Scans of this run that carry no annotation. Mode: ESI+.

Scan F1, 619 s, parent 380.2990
[107.087,6%], [119.089,7%], [121.100,12%], [123.118,12%], [131.002,10%], [131.083,8%], [133.102,9%], [135.117,8%], [140.994,13%], [148.983,8%], [149.131,11%], [161.135,9%], [167.041,7%], [170.994,13%], [174.988,14%], [175.148,13%], [177.161,12%], [185.009,6%], [185.044,7%], [189.010,14%], [191.001,10%], [201.160,6%], [203.015,6%], [203.178,10%], [241.215,6%], [257.228,7%], [259.240,15%], [270.240,5%], [339.183,29%], [340.189,6%], [341.183,7%], [357.192,11%], [358.198,6%], [359.186,8%], [378.279,35%], [380.295,100%]

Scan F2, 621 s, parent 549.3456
[162.061,12%], [193.121,5%], [265.067,8%], [304.163,7%], [318.209,8%], [377.191,5%], [378.230,6%], [434.250,7%], [477.269,6%], [489.321,8%], [529.428,5%], [546.377,13%], [547.356,10%], [547.391,18%], [547.489,13%], [549.338,100%]

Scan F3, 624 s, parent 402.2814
[91.056,8%], [122.064,8%], [327.337,8%], [363.270,7%], [400.262,13%], [402.276,100%]

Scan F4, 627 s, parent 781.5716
[380.297,3%], [399.261,4%], [400.195,4%], [402.277,100%], [402.434,3%], [403.281,34%], [404.285,6%], [406.323,3%], [420.288,7%], [421.288,4%], [424.369,3%], [735.040,3%], [781.561,11%]

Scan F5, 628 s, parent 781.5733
[401.266,4%], [402.277,100%], [403.281,30%], [404.287,4%], [420.285,3%], [779.495,2%], [781.566,13%]

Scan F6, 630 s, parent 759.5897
[259.241,3%], [378.278,12%], [379.278,4%], [380.295,100%], [381.298,31%], [382.297,6%], [383.303,2%], [385.236,8%], [402.276,12%], [403.278,3%]

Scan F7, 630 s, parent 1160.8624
[272.997,2%], [402.223,3%], [402.277,100%], [402.477,2%], [403.280,27%], [404.278,5%], [420.285,8%], [608.211,2%], [781.565,41%], [781.658,4%], [782.569,30%], [783.565,12%]

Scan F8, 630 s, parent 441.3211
[231.206,5%], [341.256,5%], [399.265,5%], [402.276,100%], [403.279,34%], [407.365,4%], [420.284,11%], [421.294,9%], [438.337,3%], [439.300,3%], [441.322,14%]

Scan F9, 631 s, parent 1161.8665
[402.277,100%], [403.280,30%], [404.281,4%], [405.289,2%], [420.290,5%], [501.305,2%], [781.565,38%], [781.741,2%], [782.566,29%], [783.570,14%]

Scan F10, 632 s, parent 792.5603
[184.079,6%], [189.012,5%], [380.297,4%], [402.275,7%], [403.273,8%], [411.290,4%], [413.266,100%], [413.373,4%], [413.725,4%], [414.270,23%], [415.274,11%], [416.282,4%], [417.340,4%], [506.273,8%], [790.471,6%]

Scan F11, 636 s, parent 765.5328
[380.289,23%], [381.297,47%], [382.305,33%], [383.299,7%], [385.234,100%], [386.238,34%], [387.291,13%], [388.289,10%], [389.277,9%], [391.278,13%], [402.281,14%], [403.281,11%], [410.211,7%], [461.991,8%], [500.390,5%]

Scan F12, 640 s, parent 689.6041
[177.167,7%], [214.101,5%], [307.121,5%], [309.131,5%], [310.249,4%], [310.309,100%], [311.072,6%], [311.314,30%], [312.323,6%], [313.168,4%], [380.296,67%], [381.295,31%]

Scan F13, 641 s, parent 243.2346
[103.077,4%], [117.089,4%], [131.104,8%], [132.107,5%], [139.110,10%], [145.125,6%], [216.206,5%], [243.232,100%]

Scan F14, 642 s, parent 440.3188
[105.072,4%], [239.172,2%], [261.161,2%], [356.256,4%], [357.265,2%], [402.277,100%], [403.284,16%], [408.293,2%], [417.298,2%], [417.781,2%], [420.281,4%], [421.300,2%], [426.285,4%], [438.317,3%], [438.342,2%], [440.317,7%]

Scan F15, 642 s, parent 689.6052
[151.154,4%], [161.108,4%], [173.140,6%], [177.111,4%], [177.168,4%], [193.195,3%], [231.150,4%], [254.179,4%], [307.189,3%], [308.242,4%], [309.132,7%], [310.220,3%], [310.312,92%], [311.314,17%], [312.312,5%], [313.140,4%], [313.167,5%], [380.296,100%], [380.734,4%], [381.301,33%], [382.303,4%], [402.274,6%], [404.239,4%], [409.202,5%], [501.249,5%], [575.550,4%], [686.436,3%], [686.523,3%], [687.489,5%], [689.599,6%]

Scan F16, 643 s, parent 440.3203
[105.072,3%], [186.131,2%], [198.125,3%], [325.241,2%], [343.192,3%], [356.261,7%], [357.258,4%], [402.277,100%], [403.159,2%], [403.281,20%], [408.293,4%], [420.288,14%], [426.285,3%], [437.318,5%], [438.355,3%], [440.314,14%]

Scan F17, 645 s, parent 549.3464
[123.116,6%], [133.062,9%], [147.114,5%], [155.074,7%], [161.058,8%], [162.060,10%], [167.074,6%], [179.072,7%], [183.184,7%], [185.082,14%], [193.119,7%], [195.111,7%], [197.078,16%], [198.087,6%], [199.137,7%], [205.081,12%], [207.069,11%], [225.074,29%], [226.081,7%], [236.161,8%], [251.098,6%], [279.208,7%], [292.149,5%], [350.194,7%], [377.194,12%], [379.264,5%], [381.159,5%], [382.158,6%], [437.219,13%], [439.225,13%], [489.321,10%], [524.645,8%], [533.277,6%], [546.481,6%], [547.488,15%], [549.339,100%]

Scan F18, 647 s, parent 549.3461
[107.088,3%], [131.085,4%], [133.065,17%], [135.118,3%], [151.076,5%], [161.059,10%], [162.059,4%], [173.080,5%], [179.070,21%], [183.067,6%], [185.083,6%], [189.051,7%], [191.059,3%], [197.081,8%], [206.116,3%], [207.067,17%], [217.985,4%], [223.096,5%], [225.021,5%], [225.074,32%], [226.078,6%], [227.074,4%], [231.118,4%], [233.149,3%], [251.097,10%], [282.144,3%], [292.170,5%], [377.193,11%], [378.198,5%], [433.259,7%], [489.321,9%], [493.273,5%], [546.434,5%], [546.469,4%], [547.465,5%], [549.339,100%]

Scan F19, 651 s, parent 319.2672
[91.052,7%], [93.072,6%], [95.084,8%], [105.070,20%], [107.083,18%], [117.069,7%], [119.086,13%], [121.101,14%], [123.120,5%], [129.070,7%], [131.086,10%], [133.100,15%], [135.116,8%], [147.119,10%], [149.098,8%], [149.133,6%], [157.099,7%], [161.097,6%], [161.133,7%], [163.148,7%], [171.117,10%], [173.133,5%], [175.113,9%], [177.165,6%], [185.133,6%], [189.126,6%], [189.163,5%], [191.179,4%], [203.178,10%], [235.170,9%], [245.226,9%], [249.187,6%], [269.227,15%], [287.237,35%], [288.237,9%], [319.264,100%]

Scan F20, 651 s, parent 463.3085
[122.943,100%], [227.201,98%], [256.973,72%], [283.279,78%], [425.220,83%], [460.301,67%]

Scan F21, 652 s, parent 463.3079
[137.061,3%], [183.180,3%], [225.077,4%], [351.172,5%], [367.302,3%], [423.332,3%], [427.357,4%], [428.378,2%], [451.130,3%], [461.323,3%], [463.303,100%]

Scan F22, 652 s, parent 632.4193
[188.116,6%], [203.181,7%], [205.087,6%], [206.083,4%], [210.083,7%], [215.069,5%], [216.137,5%], [233.083,9%], [244.139,5%], [248.125,6%], [251.091,6%], [252.102,5%], [262.145,13%], [284.149,9%], [293.174,9%], [308.154,7%], [361.177,5%], [371.111,9%], [372.107,10%], [373.102,5%], [457.298,5%], [460.264,9%], [461.268,5%], [487.123,7%], [516.332,8%], [572.382,12%], [576.369,8%], [591.440,8%], [629.410,8%], [629.544,5%], [630.402,15%], [630.645,5%], [632.412,100%]

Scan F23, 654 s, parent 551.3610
[121.064,14%], [123.077,3%], [133.060,10%], [139.075,27%], [161.060,12%], [162.060,4%], [167.069,27%], [179.068,5%], [181.085,7%], [183.062,5%], [185.081,38%], [189.063,5%], [197.077,7%], [207.064,15%], [208.072,4%], [225.076,25%], [267.163,4%], [281.138,4%], [282.143,4%], [295.142,5%], [305.167,5%], [321.127,4%], [378.195,5%], [424.274,5%], [437.216,7%], [439.233,7%], [440.224,4%], [489.317,10%], [491.329,14%], [493.339,4%], [517.357,4%], [548.288,5%], [548.393,6%], [549.339,100%], [549.503,5%], [551.355,97%]

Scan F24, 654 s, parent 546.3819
[133.069,25%], [135.078,11%], [139.076,10%], [151.073,20%], [161.058,11%], [167.071,25%], [169.157,16%], [183.064,33%], [185.082,23%], [197.080,14%], [201.807,16%], [207.063,35%], [208.064,13%], [225.074,30%], [226.075,21%], [245.101,10%], [267.234,16%], [268.970,17%], [311.219,17%], [349.262,12%], [355.207,14%], [377.197,24%], [379.214,14%], [411.271,15%], [434.248,18%], [435.247,20%], [529.359,16%], [543.384,35%], [543.448,11%], [544.356,28%], [546.380,100%]

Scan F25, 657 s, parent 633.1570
[173.136,8%], [175.151,11%], [195.156,8%], [205.091,9%], [216.140,15%], [218.979,10%], [223.066,9%], [230.022,8%], [233.081,12%], [234.150,9%], [244.128,12%], [266.995,8%], [285.025,12%], [290.142,11%], [293.179,12%], [311.298,10%], [356.069,9%], [371.102,14%], [372.102,17%], [373.103,19%], [374.108,13%], [447.120,9%], [516.331,9%], [517.337,8%], [520.289,9%], [549.297,11%], [559.270,25%], [560.265,12%], [572.395,18%], [573.392,10%], [574.414,9%], [609.233,8%], [619.291,10%], [630.389,15%], [631.436,13%], [633.152,100%]

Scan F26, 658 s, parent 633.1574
[155.099,7%], [169.098,6%], [179.108,6%], [216.094,7%], [223.065,13%], [224.065,22%], [234.152,6%], [262.144,5%], [283.008,6%], [285.003,9%], [290.128,7%], [292.154,7%], [292.207,5%], [293.175,5%], [294.225,6%], [299.064,8%], [301.066,9%], [302.056,7%], [308.159,5%], [355.063,7%], [356.068,9%], [357.070,11%], [370.902,6%], [371.098,9%], [372.104,13%], [373.103,9%], [374.097,7%], [375.100,8%], [559.268,37%], [572.387,6%], [587.266,5%], [619.289,21%], [630.421,5%], [631.436,11%], [631.574,10%], [633.151,100%]

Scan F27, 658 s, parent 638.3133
[211.101,8%], [311.303,10%], [421.232,8%], [422.249,13%], [433.207,11%], [452.306,12%], [459.214,13%], [460.219,8%], [472.231,15%], [473.235,13%], [486.209,8%], [503.239,8%], [505.218,8%], [513.228,7%], [515.251,20%], [545.257,10%], [549.288,26%], [559.271,71%], [560.274,26%], [561.259,13%], [587.266,14%], [588.275,19%], [591.324,9%], [619.188,12%], [619.294,18%], [620.301,13%], [620.458,8%], [635.146,100%], [635.270,18%], [635.512,9%], [635.618,13%], [635.891,10%], [636.146,63%], [636.230,17%], [636.389,11%]

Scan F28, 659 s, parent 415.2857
[109.098,6%], [121.117,6%], [133.103,5%], [135.112,6%], [145.067,7%], [253.197,7%], [275.223,6%], [301.143,5%], [357.289,9%], [361.951,7%], [375.263,5%], [413.263,20%], [415.280,100%]

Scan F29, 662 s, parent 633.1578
[149.043,4%], [151.044,2%], [223.063,7%], [224.067,3%], [225.048,5%], [266.998,3%], [267.999,3%], [268.996,6%], [269.995,2%], [281.048,4%], [282.058,3%], [285.011,6%], [286.008,6%], [287.006,6%], [288.007,3%], [293.171,6%], [299.063,7%], [300.062,3%], [301.059,4%], [302.054,2%], [343.014,2%], [355.067,5%], [356.069,5%], [357.066,3%], [358.067,3%], [359.030,2%], [361.029,4%], [371.099,5%], [372.100,5%], [373.097,8%], [374.103,5%], [431.092,2%], [447.116,2%], [630.398,2%], [631.383,3%], [633.150,100%]

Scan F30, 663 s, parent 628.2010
[149.045,6%], [167.057,5%], [207.034,9%], [208.034,5%], [223.063,50%], [224.063,9%], [225.043,27%], [226.043,5%], [227.039,5%], [266.997,17%], [281.051,14%], [282.049,7%], [283.049,6%], [285.009,29%], [286.009,9%], [287.006,7%], [297.082,15%], [298.084,7%], [299.063,34%], [300.064,7%], [341.016,8%], [355.071,41%], [356.070,16%], [357.067,9%], [359.030,13%], [360.026,5%], [361.028,6%], [371.101,100%], [372.103,51%], [373.101,26%], [374.097,7%], [429.090,7%], [430.083,5%], [445.117,23%], [446.118,14%], [447.120,9%]

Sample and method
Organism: Cyanobacteria
Mass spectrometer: maXis
Study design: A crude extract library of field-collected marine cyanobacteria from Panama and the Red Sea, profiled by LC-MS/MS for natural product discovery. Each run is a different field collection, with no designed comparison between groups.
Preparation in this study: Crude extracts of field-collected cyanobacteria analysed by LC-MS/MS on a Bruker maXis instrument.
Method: maXis LC-MS/MS
Material: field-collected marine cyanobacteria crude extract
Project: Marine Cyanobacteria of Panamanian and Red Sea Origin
